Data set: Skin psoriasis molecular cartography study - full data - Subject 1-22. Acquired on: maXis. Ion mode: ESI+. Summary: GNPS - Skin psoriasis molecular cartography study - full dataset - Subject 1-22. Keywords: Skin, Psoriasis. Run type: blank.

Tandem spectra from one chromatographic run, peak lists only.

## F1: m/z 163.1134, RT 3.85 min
<data>
<p mz="79.0222" relInt="177"/>
<p mz="91.9529" relInt="101"/>
<p mz="95.0096" relInt="166"/>
<p mz="109.0976" relInt="122"/>
<p mz="141.0010" relInt="115"/>
<p mz="145.1049" relInt="446"/>
<p mz="146.1117" relInt="89"/>
<p mz="163.1157" relInt="999"/>
</data>

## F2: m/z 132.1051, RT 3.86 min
<data>
<p mz="86.0980" relInt="999"/>
</data>

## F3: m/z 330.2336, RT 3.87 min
<data>
<p mz="152.9984" relInt="164"/>
<p mz="171.0103" relInt="255"/>
<p mz="173.0240" relInt="76"/>
<p mz="180.0700" relInt="78"/>
<p mz="223.1125" relInt="78"/>
<p mz="239.1095" relInt="184"/>
<p mz="240.1094" relInt="52"/>
<p mz="245.9152" relInt="64"/>
<p mz="265.0761" relInt="67"/>
<p mz="266.0729" relInt="47"/>
<p mz="270.0904" relInt="47"/>
<p mz="279.1570" relInt="64"/>
<p mz="307.2105" relInt="999"/>
<p mz="308.2156" relInt="153"/>
</data>

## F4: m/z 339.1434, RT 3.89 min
<data>
<p mz="123.0414" relInt="843"/>
<p mz="137.0604" relInt="343"/>
<p mz="165.0527" relInt="446"/>
<p mz="168.0361" relInt="290"/>
<p mz="197.0713" relInt="277"/>
<p mz="209.0801" relInt="999"/>
<p mz="257.0361" relInt="263"/>
<p mz="263.1268" relInt="553"/>
<p mz="265.1031" relInt="312"/>
<p mz="289.1032" relInt="339"/>
<p mz="307.1505" relInt="330"/>
<p mz="337.1264" relInt="330"/>
<p mz="337.1923" relInt="549"/>
<p mz="337.2349" relInt="241"/>
</data>

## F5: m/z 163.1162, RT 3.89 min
<data>
<p mz="99.0614" relInt="98"/>
<p mz="145.1031" relInt="176"/>
<p mz="163.1167" relInt="999"/>
</data>

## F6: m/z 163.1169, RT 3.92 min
<data>
<p mz="97.0451" relInt="130"/>
<p mz="104.0566" relInt="71"/>
<p mz="121.0715" relInt="92"/>
<p mz="128.0975" relInt="85"/>
<p mz="145.0623" relInt="85"/>
<p mz="145.1060" relInt="277"/>
<p mz="151.0653" relInt="115"/>
<p mz="155.0650" relInt="117"/>
<p mz="160.0684" relInt="152"/>
<p mz="163.1138" relInt="999"/>
</data>

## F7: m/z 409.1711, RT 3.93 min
<data>
<p mz="99.0816" relInt="87"/>
<p mz="104.0813" relInt="111"/>
<p mz="109.0029" relInt="92"/>
<p mz="162.9856" relInt="130"/>
<p mz="181.0836" relInt="137"/>
<p mz="185.0892" relInt="104"/>
<p mz="247.0694" relInt="322"/>
<p mz="265.0787" relInt="999"/>
<p mz="266.0717" relInt="124"/>
<p mz="283.0912" relInt="492"/>
<p mz="359.2579" relInt="113"/>
<p mz="367.0809" relInt="139"/>
<p mz="389.2758" relInt="113"/>
<p mz="409.1696" relInt="92"/>
</data>

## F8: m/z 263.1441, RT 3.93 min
<data>
<p mz="97.9928" relInt="225"/>
<p mz="100.0439" relInt="214"/>
<p mz="115.0676" relInt="245"/>
<p mz="154.9974" relInt="241"/>
<p mz="176.0769" relInt="280"/>
<p mz="191.0867" relInt="245"/>
<p mz="191.2206" relInt="225"/>
<p mz="200.0991" relInt="999"/>
<p mz="201.0552" relInt="253"/>
<p mz="202.9577" relInt="241"/>
<p mz="217.0764" relInt="214"/>
<p mz="221.0940" relInt="233"/>
<p mz="223.0497" relInt="291"/>
<p mz="241.0962" relInt="237"/>
</data>

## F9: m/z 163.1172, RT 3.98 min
<data>
<p mz="75.0259" relInt="471"/>
<p mz="89.0600" relInt="597"/>
<p mz="103.0550" relInt="827"/>
<p mz="104.0441" relInt="517"/>
<p mz="106.0425" relInt="735"/>
<p mz="107.0513" relInt="815"/>
<p mz="108.0540" relInt="666"/>
<p mz="127.0933" relInt="999"/>
<p mz="145.1029" relInt="597"/>
</data>

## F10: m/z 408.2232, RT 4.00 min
<data>
<p mz="99.0409" relInt="337"/>
<p mz="125.0602" relInt="225"/>
<p mz="127.0694" relInt="181"/>
<p mz="150.9723" relInt="141"/>
<p mz="229.0540" relInt="176"/>
<p mz="237.0838" relInt="213"/>
<p mz="247.0643" relInt="636"/>
<p mz="247.1192" relInt="164"/>
<p mz="248.0663" relInt="147"/>
<p mz="255.0940" relInt="305"/>
<p mz="265.0787" relInt="999"/>
<p mz="266.0684" relInt="222"/>
<p mz="283.0992" relInt="288"/>
<p mz="369.1874" relInt="207"/>
</data>

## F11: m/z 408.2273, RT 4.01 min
<data>
<p mz="113.0599" relInt="202"/>
<p mz="129.0923" relInt="121"/>
<p mz="159.1279" relInt="99"/>
<p mz="171.1071" relInt="150"/>
<p mz="196.1454" relInt="99"/>
<p mz="219.0676" relInt="102"/>
<p mz="230.0580" relInt="103"/>
<p mz="237.0791" relInt="124"/>
<p mz="255.0907" relInt="99"/>
<p mz="265.0767" relInt="999"/>
<p mz="266.0721" relInt="157"/>
<p mz="283.0895" relInt="335"/>
<p mz="331.2055" relInt="115"/>
<p mz="408.2244" relInt="199"/>
</data>

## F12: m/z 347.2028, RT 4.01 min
<data>
<p mz="97.0623" relInt="139"/>
<p mz="123.0465" relInt="173"/>
<p mz="123.1170" relInt="133"/>
<p mz="126.1064" relInt="180"/>
<p mz="129.0573" relInt="188"/>
<p mz="147.0160" relInt="191"/>
<p mz="171.0222" relInt="188"/>
<p mz="185.0971" relInt="999"/>
<p mz="244.9782" relInt="128"/>
<p mz="255.0944" relInt="154"/>
<p mz="268.1817" relInt="118"/>
<p mz="307.2075" relInt="264"/>
<p mz="307.2293" relInt="272"/>
<p mz="325.0456" relInt="154"/>
</data>

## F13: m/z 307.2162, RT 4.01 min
<data>
<p mz="121.0137" relInt="42"/>
<p mz="137.0084" relInt="78"/>
<p mz="153.0036" relInt="40"/>
<p mz="155.0219" relInt="45"/>
<p mz="171.0133" relInt="339"/>
<p mz="172.0143" relInt="106"/>
<p mz="205.1044" relInt="52"/>
<p mz="213.0889" relInt="31"/>
<p mz="223.1190" relInt="133"/>
<p mz="239.1119" relInt="127"/>
<p mz="251.1176" relInt="31"/>
<p mz="287.2036" relInt="33"/>
<p mz="289.1928" relInt="36"/>
<p mz="307.2121" relInt="999"/>
</data>

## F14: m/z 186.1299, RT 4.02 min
<data>
<p mz="127.0937" relInt="42"/>
<p mz="145.1051" relInt="113"/>
<p mz="163.1152" relInt="999"/>
<p mz="164.1176" relInt="120"/>
<p mz="181.1254" relInt="312"/>
<p mz="186.1308" relInt="715"/>
</data>

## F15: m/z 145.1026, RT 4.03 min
<data>
<p mz="84.9579" relInt="241"/>
<p mz="93.0387" relInt="241"/>
<p mz="95.0115" relInt="84"/>
<p mz="97.0244" relInt="186"/>
<p mz="100.0756" relInt="288"/>
<p mz="102.0953" relInt="179"/>
<p mz="104.0483" relInt="175"/>
<p mz="122.0217" relInt="346"/>
<p mz="145.1042" relInt="999"/>
</data>

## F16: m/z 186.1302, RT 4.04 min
<data>
<p mz="127.0935" relInt="47"/>
<p mz="145.1036" relInt="129"/>
<p mz="163.1142" relInt="999"/>
<p mz="164.1154" relInt="122"/>
<p mz="181.1244" relInt="358"/>
<p mz="182.1266" relInt="41"/>
<p mz="186.1306" relInt="673"/>
</data>

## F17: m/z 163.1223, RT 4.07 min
<data>
<p mz="83.0839" relInt="999"/>
<p mz="149.0530" relInt="739"/>
</data>

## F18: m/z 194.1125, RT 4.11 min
<data>
<p mz="142.9797" relInt="886"/>
<p mz="163.0285" relInt="976"/>
<p mz="174.9919" relInt="999"/>
<p mz="190.9910" relInt="772"/>
</data>

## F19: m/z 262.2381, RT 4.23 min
<data>
<p mz="89.0586" relInt="297"/>
<p mz="179.0694" relInt="148"/>
<p mz="182.0939" relInt="485"/>
<p mz="195.1209" relInt="124"/>
<p mz="214.2191" relInt="99"/>
<p mz="240.1055" relInt="213"/>
<p mz="262.2345" relInt="999"/>
</data>

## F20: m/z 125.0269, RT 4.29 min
<data>
<p mz="97.0250" relInt="849"/>
<p mz="120.9788" relInt="637"/>
<p mz="125.0301" relInt="999"/>
</data>

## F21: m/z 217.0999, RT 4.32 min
<data>
<p mz="116.0657" relInt="307"/>
<p mz="170.0254" relInt="592"/>
<p mz="181.1665" relInt="999"/>
<p mz="198.1862" relInt="406"/>
<p mz="201.1458" relInt="724"/>
<p mz="212.0337" relInt="527"/>
<p mz="215.1210" relInt="560"/>
</data>

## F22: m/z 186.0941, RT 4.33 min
<data>
<p mz="79.0202" relInt="64"/>
<p mz="95.0856" relInt="47"/>
<p mz="99.0617" relInt="62"/>
<p mz="102.0529" relInt="66"/>
<p mz="121.0675" relInt="53"/>
<p mz="140.9961" relInt="64"/>
<p mz="145.1041" relInt="149"/>
<p mz="151.1103" relInt="66"/>
<p mz="159.0089" relInt="62"/>
<p mz="163.1148" relInt="999"/>
<p mz="164.1147" relInt="170"/>
<p mz="181.1087" relInt="53"/>
<p mz="181.1261" relInt="242"/>
<p mz="182.1230" relInt="42"/>
</data>

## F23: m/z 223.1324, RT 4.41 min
<data>
<p mz="163.0942" relInt="60"/>
<p mz="173.0050" relInt="70"/>
<p mz="176.1111" relInt="154"/>
<p mz="200.9692" relInt="194"/>
<p mz="207.1293" relInt="121"/>
<p mz="217.9673" relInt="181"/>
<p mz="223.1329" relInt="999"/>
</data>

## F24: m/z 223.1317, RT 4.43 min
<data>
<p mz="141.9555" relInt="134"/>
<p mz="149.1284" relInt="90"/>
<p mz="154.9800" relInt="124"/>
<p mz="177.1318" relInt="161"/>
<p mz="191.0011" relInt="134"/>
<p mz="205.1249" relInt="110"/>
<p mz="219.0422" relInt="124"/>
<p mz="219.0876" relInt="136"/>
<p mz="223.1280" relInt="999"/>
</data>

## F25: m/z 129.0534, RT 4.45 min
<data>
<p mz="87.0178" relInt="369"/>
<p mz="111.0497" relInt="271"/>
<p mz="129.0503" relInt="999"/>
</data>

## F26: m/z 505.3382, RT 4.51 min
<data>
<p mz="175.0751" relInt="71"/>
<p mz="268.1646" relInt="71"/>
<p mz="285.1712" relInt="78"/>
<p mz="285.9866" relInt="60"/>
<p mz="321.0836" relInt="53"/>
<p mz="334.8274" relInt="126"/>
<p mz="341.2366" relInt="60"/>
<p mz="342.1617" relInt="64"/>
<p mz="353.0912" relInt="64"/>
<p mz="440.1152" relInt="87"/>
<p mz="441.2727" relInt="55"/>
<p mz="444.9275" relInt="100"/>
<p mz="454.2477" relInt="41"/>
<p mz="505.3372" relInt="999"/>
</data>

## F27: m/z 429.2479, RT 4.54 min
<data>
<p mz="163.0750" relInt="199"/>
<p mz="209.1160" relInt="154"/>
<p mz="219.1030" relInt="203"/>
<p mz="237.1092" relInt="999"/>
<p mz="277.0396" relInt="195"/>
<p mz="281.1241" relInt="203"/>
<p mz="294.1830" relInt="158"/>
<p mz="315.0673" relInt="203"/>
<p mz="355.1792" relInt="252"/>
<p mz="358.9729" relInt="150"/>
<p mz="364.0569" relInt="162"/>
<p mz="373.1886" relInt="207"/>
<p mz="411.2415" relInt="422"/>
<p mz="412.2388" relInt="264"/>
</data>

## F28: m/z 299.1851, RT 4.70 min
<data>
<p mz="237.1125" relInt="136"/>
<p mz="237.2157" relInt="41"/>
<p mz="239.0910" relInt="171"/>
<p mz="257.2584" relInt="192"/>
<p mz="280.2303" relInt="145"/>
<p mz="297.2359" relInt="110"/>
<p mz="299.1865" relInt="999"/>
</data>

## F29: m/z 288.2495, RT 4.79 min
<data>
<p mz="125.0301" relInt="127"/>
<p mz="145.0991" relInt="133"/>
<p mz="155.1015" relInt="151"/>
<p mz="198.2233" relInt="180"/>
<p mz="208.1030" relInt="188"/>
<p mz="217.1982" relInt="174"/>
<p mz="231.0250" relInt="174"/>
<p mz="242.2463" relInt="168"/>
<p mz="253.1337" relInt="142"/>
<p mz="253.2098" relInt="116"/>
<p mz="255.2292" relInt="156"/>
<p mz="271.2291" relInt="113"/>
<p mz="273.1457" relInt="107"/>
<p mz="288.2534" relInt="999"/>
</data>

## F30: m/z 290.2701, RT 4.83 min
<data>
<p mz="156.0191" relInt="425"/>
<p mz="157.0516" relInt="606"/>
<p mz="179.0666" relInt="446"/>
<p mz="180.0286" relInt="744"/>
<p mz="235.2034" relInt="999"/>
<p mz="240.8357" relInt="202"/>
<p mz="242.2439" relInt="510"/>
<p mz="243.2474" relInt="722"/>
<p mz="243.9154" relInt="414"/>
<p mz="249.0661" relInt="595"/>
<p mz="272.2576" relInt="457"/>
<p mz="273.1925" relInt="382"/>
</data>

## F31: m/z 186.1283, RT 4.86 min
<data>
<p mz="117.0735" relInt="216"/>
<p mz="127.0981" relInt="203"/>
<p mz="143.9569" relInt="169"/>
<p mz="150.1374" relInt="182"/>
<p mz="163.1165" relInt="999"/>
<p mz="164.1226" relInt="334"/>
<p mz="170.0822" relInt="212"/>
<p mz="181.1226" relInt="292"/>
<p mz="186.1295" relInt="889"/>
</data>

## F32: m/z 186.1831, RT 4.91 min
<data>
<p mz="93.0380" relInt="160"/>
<p mz="107.0545" relInt="200"/>
<p mz="125.1300" relInt="146"/>
<p mz="127.0719" relInt="152"/>
<p mz="127.0878" relInt="137"/>
<p mz="135.0857" relInt="186"/>
<p mz="145.1027" relInt="378"/>
<p mz="157.9606" relInt="166"/>
<p mz="163.1128" relInt="999"/>
<p mz="164.1169" relInt="229"/>
<p mz="168.1174" relInt="180"/>
<p mz="181.1228" relInt="395"/>
<p mz="182.1298" relInt="155"/>
<p mz="186.1854" relInt="275"/>
</data>

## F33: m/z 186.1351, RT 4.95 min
<data>
<p mz="85.0686" relInt="353"/>
<p mz="93.0371" relInt="258"/>
<p mz="125.1309" relInt="340"/>
<p mz="127.0943" relInt="237"/>
<p mz="134.0124" relInt="276"/>
<p mz="162.1013" relInt="233"/>
<p mz="163.1163" relInt="857"/>
<p mz="164.1187" relInt="267"/>
<p mz="164.9492" relInt="263"/>
<p mz="165.1171" relInt="263"/>
<p mz="167.0100" relInt="258"/>
<p mz="167.1032" relInt="258"/>
<p mz="168.0729" relInt="228"/>
<p mz="181.1281" relInt="999"/>
</data>

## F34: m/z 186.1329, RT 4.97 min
<data>
<p mz="114.9904" relInt="50"/>
<p mz="127.0983" relInt="376"/>
<p mz="151.1118" relInt="160"/>
<p mz="163.1153" relInt="999"/>
<p mz="181.1235" relInt="390"/>
<p mz="181.9775" relInt="230"/>
<p mz="182.1241" relInt="40"/>
</data>

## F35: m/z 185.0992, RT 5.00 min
<data>
<p mz="127.0969" relInt="174"/>
<p mz="145.1122" relInt="248"/>
<p mz="157.0191" relInt="147"/>
<p mz="163.1152" relInt="999"/>
<p mz="167.0841" relInt="49"/>
<p mz="181.1241" relInt="449"/>
</data>

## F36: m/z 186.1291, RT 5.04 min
<data>
<p mz="75.0297" relInt="139"/>
<p mz="93.0396" relInt="130"/>
<p mz="99.9658" relInt="93"/>
<p mz="103.0584" relInt="88"/>
<p mz="128.9516" relInt="75"/>
<p mz="134.9915" relInt="84"/>
<p mz="145.1048" relInt="232"/>
<p mz="163.1148" relInt="999"/>
<p mz="181.1253" relInt="670"/>
<p mz="186.1286" relInt="474"/>
</data>

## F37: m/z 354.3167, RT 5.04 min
<data>
<p mz="125.0358" relInt="225"/>
<p mz="141.0896" relInt="266"/>
<p mz="171.0870" relInt="221"/>
<p mz="191.0320" relInt="213"/>
<p mz="229.9935" relInt="266"/>
<p mz="237.2262" relInt="287"/>
<p mz="246.1060" relInt="209"/>
<p mz="251.1839" relInt="213"/>
<p mz="295.2914" relInt="209"/>
<p mz="331.3033" relInt="868"/>
<p mz="332.3021" relInt="405"/>
<p mz="333.3073" relInt="360"/>
<p mz="349.3088" relInt="369"/>
<p mz="354.3171" relInt="999"/>
</data>

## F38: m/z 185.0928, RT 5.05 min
<data>
<p mz="127.0940" relInt="571"/>
<p mz="145.1082" relInt="391"/>
<p mz="154.9616" relInt="211"/>
<p mz="163.1142" relInt="999"/>
<p mz="164.1190" relInt="292"/>
<p mz="181.1189" relInt="571"/>
<p mz="185.0950" relInt="335"/>
</data>

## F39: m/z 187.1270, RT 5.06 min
<data>
<p mz="107.0545" relInt="151"/>
<p mz="145.1071" relInt="183"/>
<p mz="163.1132" relInt="999"/>
<p mz="164.1157" relInt="411"/>
<p mz="164.9412" relInt="177"/>
<p mz="165.1142" relInt="231"/>
<p mz="181.1226" relInt="399"/>
<p mz="181.9512" relInt="62"/>
<p mz="182.1257" relInt="142"/>
<p mz="187.1240" relInt="328"/>
</data>

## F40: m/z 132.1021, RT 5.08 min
<data>
<p mz="87.1051" relInt="165"/>
<p mz="132.0986" relInt="999"/>
</data>

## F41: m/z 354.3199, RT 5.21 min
<data>
<p mz="107.0549" relInt="229"/>
<p mz="127.0964" relInt="158"/>
<p mz="131.0898" relInt="170"/>
<p mz="172.9847" relInt="201"/>
<p mz="220.0419" relInt="167"/>
<p mz="251.1159" relInt="167"/>
<p mz="297.0450" relInt="152"/>
<p mz="305.0902" relInt="142"/>
<p mz="316.2028" relInt="223"/>
<p mz="331.3057" relInt="999"/>
<p mz="332.2968" relInt="229"/>
<p mz="336.0541" relInt="155"/>
<p mz="349.3076" relInt="164"/>
<p mz="354.3194" relInt="517"/>
</data>

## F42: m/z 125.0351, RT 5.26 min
<data>
<p mz="84.9579" relInt="999"/>
<p mz="102.9695" relInt="380"/>
<p mz="107.0749" relInt="596"/>
</data>

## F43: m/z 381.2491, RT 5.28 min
<data>
<p mz="169.0060" relInt="492"/>
<p mz="177.0200" relInt="788"/>
<p mz="185.0949" relInt="408"/>
<p mz="240.0739" relInt="703"/>
<p mz="274.9720" relInt="746"/>
<p mz="279.2204" relInt="422"/>
<p mz="299.0569" relInt="802"/>
<p mz="352.9992" relInt="549"/>
<p mz="360.8368" relInt="999"/>
<p mz="363.2402" relInt="675"/>
<p mz="365.2574" relInt="675"/>
</data>

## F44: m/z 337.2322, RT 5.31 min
<data>
<p mz="151.0933" relInt="65"/>
<p mz="159.1145" relInt="60"/>
<p mz="191.0123" relInt="95"/>
<p mz="195.1480" relInt="88"/>
<p mz="219.1703" relInt="107"/>
<p mz="241.0853" relInt="59"/>
<p mz="254.9415" relInt="119"/>
<p mz="277.1422" relInt="53"/>
<p mz="293.1263" relInt="77"/>
<p mz="319.1774" relInt="83"/>
<p mz="319.2241" relInt="90"/>
<p mz="319.3383" relInt="98"/>
<p mz="321.1266" relInt="91"/>
<p mz="337.2352" relInt="999"/>
</data>

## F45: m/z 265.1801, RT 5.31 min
<data>
<p mz="161.0939" relInt="143"/>
<p mz="166.1171" relInt="99"/>
<p mz="176.0781" relInt="75"/>
<p mz="191.0371" relInt="127"/>
<p mz="221.0438" relInt="108"/>
<p mz="224.0879" relInt="119"/>
<p mz="265.1827" relInt="999"/>
</data>

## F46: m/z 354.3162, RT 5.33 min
<data>
<p mz="77.0070" relInt="127"/>
<p mz="87.0248" relInt="113"/>
<p mz="89.0424" relInt="113"/>
<p mz="99.9884" relInt="110"/>
<p mz="117.0729" relInt="91"/>
<p mz="147.0863" relInt="194"/>
<p mz="148.0826" relInt="127"/>
<p mz="187.0771" relInt="93"/>
<p mz="222.1170" relInt="101"/>
<p mz="268.9180" relInt="111"/>
<p mz="313.2957" relInt="223"/>
<p mz="331.2990" relInt="999"/>
<p mz="332.3067" relInt="233"/>
<p mz="354.3174" relInt="503"/>
</data>

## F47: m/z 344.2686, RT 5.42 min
<data>
<p mz="95.0854" relInt="281"/>
<p mz="97.0644" relInt="88"/>
<p mz="117.0348" relInt="98"/>
<p mz="124.1202" relInt="85"/>
<p mz="130.0423" relInt="158"/>
<p mz="212.9930" relInt="131"/>
<p mz="230.1702" relInt="132"/>
<p mz="235.9391" relInt="91"/>
<p mz="273.0460" relInt="85"/>
<p mz="279.2014" relInt="98"/>
<p mz="316.1378" relInt="93"/>
<p mz="325.2573" relInt="999"/>
<p mz="327.2571" relInt="93"/>
<p mz="344.2663" relInt="434"/>
</data>

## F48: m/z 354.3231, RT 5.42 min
<data>
<p mz="78.0081" relInt="172"/>
<p mz="85.0239" relInt="220"/>
<p mz="93.0388" relInt="134"/>
<p mz="95.0181" relInt="141"/>
<p mz="97.0455" relInt="395"/>
<p mz="125.0770" relInt="148"/>
<p mz="131.0873" relInt="213"/>
<p mz="132.0958" relInt="154"/>
<p mz="313.0717" relInt="199"/>
<p mz="331.3001" relInt="999"/>
<p mz="332.3008" relInt="336"/>
<p mz="333.3081" relInt="134"/>
<p mz="336.2371" relInt="127"/>
<p mz="349.3118" relInt="144"/>
</data>

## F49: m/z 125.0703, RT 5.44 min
<data>
<p mz="102.9742" relInt="999"/>
</data>

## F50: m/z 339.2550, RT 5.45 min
<data>
<p mz="169.0707" relInt="130"/>
<p mz="173.0705" relInt="196"/>
<p mz="180.0757" relInt="162"/>
<p mz="194.9797" relInt="139"/>
<p mz="245.1620" relInt="188"/>
<p mz="267.2315" relInt="124"/>
<p mz="288.9177" relInt="162"/>
<p mz="294.8501" relInt="133"/>
<p mz="296.1513" relInt="104"/>
<p mz="317.1736" relInt="162"/>
<p mz="333.0100" relInt="127"/>
<p mz="337.1701" relInt="113"/>
<p mz="337.2192" relInt="113"/>
<p mz="339.2512" relInt="999"/>
</data>

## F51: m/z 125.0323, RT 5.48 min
<data>
<p mz="84.9632" relInt="523"/>
<p mz="125.0329" relInt="999"/>
</data>

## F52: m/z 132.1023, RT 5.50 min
<data>
<p mz="86.0944" relInt="630"/>
<p mz="116.9761" relInt="45"/>
<p mz="132.1003" relInt="999"/>
</data>

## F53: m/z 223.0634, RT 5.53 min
<data>
<p mz="125.0263" relInt="71"/>
<p mz="141.1014" relInt="67"/>
<p mz="182.9822" relInt="63"/>
<p mz="191.9959" relInt="95"/>
<p mz="194.1148" relInt="107"/>
<p mz="207.0306" relInt="177"/>
<p mz="210.0133" relInt="92"/>
<p mz="223.0639" relInt="999"/>
</data>

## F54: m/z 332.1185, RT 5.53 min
<data>
<p mz="136.0743" relInt="117"/>
<p mz="160.9509" relInt="149"/>
<p mz="207.0317" relInt="431"/>
<p mz="223.0238" relInt="191"/>
<p mz="223.0645" relInt="869"/>
<p mz="224.0692" relInt="183"/>
<p mz="225.0489" relInt="495"/>
<p mz="245.1147" relInt="140"/>
<p mz="265.0910" relInt="136"/>
<p mz="281.0522" relInt="189"/>
<p mz="297.0838" relInt="187"/>
<p mz="299.0625" relInt="999"/>
<p mz="301.0634" relInt="236"/>
<p mz="309.2087" relInt="130"/>
</data>

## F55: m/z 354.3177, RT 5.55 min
<data>
<p mz="75.0260" relInt="100"/>
<p mz="77.0079" relInt="107"/>
<p mz="89.0404" relInt="86"/>
<p mz="95.0058" relInt="108"/>
<p mz="102.0635" relInt="77"/>
<p mz="117.0755" relInt="90"/>
<p mz="277.1742" relInt="91"/>
<p mz="293.1739" relInt="100"/>
<p mz="313.2003" relInt="85"/>
<p mz="313.2874" relInt="107"/>
<p mz="314.3012" relInt="122"/>
<p mz="331.3023" relInt="999"/>
<p mz="332.3070" relInt="114"/>
<p mz="354.3197" relInt="371"/>
</data>

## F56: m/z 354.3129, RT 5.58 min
<data>
<p mz="97.1007" relInt="74"/>
<p mz="101.0424" relInt="96"/>
<p mz="111.0608" relInt="119"/>
<p mz="165.1616" relInt="77"/>
<p mz="169.1251" relInt="85"/>
<p mz="175.1365" relInt="90"/>
<p mz="219.1703" relInt="82"/>
<p mz="234.0111" relInt="87"/>
<p mz="257.0343" relInt="104"/>
<p mz="272.2455" relInt="85"/>
<p mz="313.2933" relInt="132"/>
<p mz="331.3074" relInt="999"/>
<p mz="332.3015" relInt="181"/>
<p mz="337.2199" relInt="100"/>
</data>

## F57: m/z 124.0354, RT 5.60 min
<data>
<p mz="123.0892" relInt="161"/>
<p mz="124.0375" relInt="242"/>
<p mz="124.0866" relInt="999"/>
<p mz="124.1284" relInt="80"/>
</data>

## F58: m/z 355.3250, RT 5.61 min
<data>
<p mz="89.0431" relInt="119"/>
<p mz="99.0637" relInt="115"/>
<p mz="100.0662" relInt="108"/>
<p mz="121.0703" relInt="147"/>
<p mz="131.0730" relInt="102"/>
<p mz="135.0780" relInt="121"/>
<p mz="268.9758" relInt="130"/>
<p mz="296.2937" relInt="125"/>
<p mz="308.0876" relInt="108"/>
<p mz="313.2922" relInt="368"/>
<p mz="331.3050" relInt="999"/>
<p mz="332.3022" relInt="440"/>
<p mz="333.3118" relInt="104"/>
<p mz="355.3228" relInt="850"/>
</data>

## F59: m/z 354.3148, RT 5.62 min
<data>
<p mz="99.0667" relInt="244"/>
<p mz="109.0501" relInt="146"/>
<p mz="117.0724" relInt="173"/>
<p mz="129.0719" relInt="178"/>
<p mz="161.0952" relInt="118"/>
<p mz="191.1506" relInt="210"/>
<p mz="224.1283" relInt="99"/>
<p mz="226.1966" relInt="153"/>
<p mz="253.2988" relInt="123"/>
<p mz="295.2834" relInt="143"/>
<p mz="313.2868" relInt="168"/>
<p mz="331.3048" relInt="999"/>
<p mz="333.3040" relInt="276"/>
<p mz="349.3039" relInt="106"/>
</data>

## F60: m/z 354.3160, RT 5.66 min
<data>
<p mz="89.0428" relInt="91"/>
<p mz="99.1110" relInt="160"/>
<p mz="117.0709" relInt="109"/>
<p mz="147.0859" relInt="85"/>
<p mz="175.1022" relInt="101"/>
<p mz="230.1006" relInt="78"/>
<p mz="245.2353" relInt="120"/>
<p mz="269.1109" relInt="80"/>
<p mz="295.2270" relInt="107"/>
<p mz="313.2862" relInt="91"/>
<p mz="331.3016" relInt="999"/>
<p mz="332.3013" relInt="262"/>
<p mz="333.3106" relInt="75"/>
<p mz="349.3122" relInt="142"/>
</data>
